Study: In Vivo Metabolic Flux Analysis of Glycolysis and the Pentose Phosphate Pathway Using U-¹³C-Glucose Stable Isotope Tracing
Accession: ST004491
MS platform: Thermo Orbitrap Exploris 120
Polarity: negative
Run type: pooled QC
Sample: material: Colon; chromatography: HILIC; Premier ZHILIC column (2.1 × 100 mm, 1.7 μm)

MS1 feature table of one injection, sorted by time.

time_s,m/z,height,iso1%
326,372.070,7.7e4,-
326,182.898,3.4e4,-
326,366.049,3.2e4,-
326,362.986,3.0e4,-
326,368.006,2.9e4,-
327,365.990,8.4e4,-
327,178.905,5.4e4,-
327,308.924,5.3e4,-
327,224.023,5.2e4,-
327,290.913,2.8e4,-
327,361.018,3.0e5,13
327,220.895,2.3e5,-
327,197.903,2.1e5,-
327,164.905,1.8e5,-
327,250.905,1.7e5,-
327,232.895,1.5e5,-
327,362.934,1.4e5,-
327,201.071,1.3e5,-
327,246.968,1.2e5,-
327,328.883,8.3e4,-
327,286.927,7.1e4,-
327,162.889,6.8e4,-
327,176.936,5.7e4,-
327,274.057,4.2e4,-
327,177.897,3.7e4,-
327,259.022,3.0e4,-
327,317.139,2.9e4,-
328,384.995,2.7e5,11
328,174.947,2.7e5,-
328,270.913,1.4e5,-
328,161.022,1.1e5,-
328,379.028,6.9e4,-
328,193.900,6.9e4,-
328,185.057,5.0e4,-
328,240.866,4.7e4,-
328,177.040,4.6e4,-
328,310.872,3.5e4,-
328,344.899,3.5e4,-
328,230.960,3.2e4,-
328,160.038,1.1e5,-
328,216.854,8.2e4,-
328,154.018,7.4e4,-
328,324.946,5.3e4,-
328,397.980,4.8e4,-
328,313.004,4.1e4,-
328,217.980,4.0e4,-
328,205.035,3.2e4,-
328,393.541,2.9e4,-
328,377.012,2.8e4,-
329,254.991,2.7e5,8
329,199.001,1.7e5,-
329,255.936,1.6e5,-
329,176.895,1.2e5,-
329,192.911,1.2e5,-
329,282.038,9.7e4,-
329,228.945,9.4e4,-
329,294.993,8.5e4,-
329,378.026,7.7e4,-
329,337.077,6.4e4,-
329,254.034,5.9e4,-
329,197.040,4.9e4,-
329,167.002,3.3e4,-
329,314.957,3.0e4,-
329,273.966,1.5e5,-
329,156.030,1.3e5,-
329,256.094,6.1e4,-
329,363.098,4.5e4,-
329,396.115,4.1e4,-
329,382.052,4.0e4,-
329,274.910,3.7e4,-
330,246.955,2.2e5,-
330,251.004,1.6e5,-
330,243.099,1.4e5,-
330,266.088,1.2e5,13
330,341.017,6.4e4,-
330,233.078,6.0e4,-
330,173.026,5.7e4,-
330,296.086,5.3e4,-
330,185.954,4.8e4,-
330,250.007,4.8e4,-
330,166.944,3.8e4,-
330,328.980,3.7e4,-
330,247.093,3.3e4,-
330,188.986,3.3e4,-
330,177.903,2.8e4,-
330,337.055,1.9e5,10
330,313.044,1.3e5,8
330,263.088,7.0e4,-
330,328.058,5.9e4,-
330,168.043,4.9e4,-
330,306.050,3.1e4,-
330,161.914,3.1e4,-
330,362.041,2.8e4,-
331,157.012,1.3e5,-
331,304.061,9.1e4,-
331,200.950,8.5e4,-
331,242.965,5.7e4,-
331,172.986,5.0e4,-
331,244.939,4.4e4,-
331,242.079,3.9e4,-
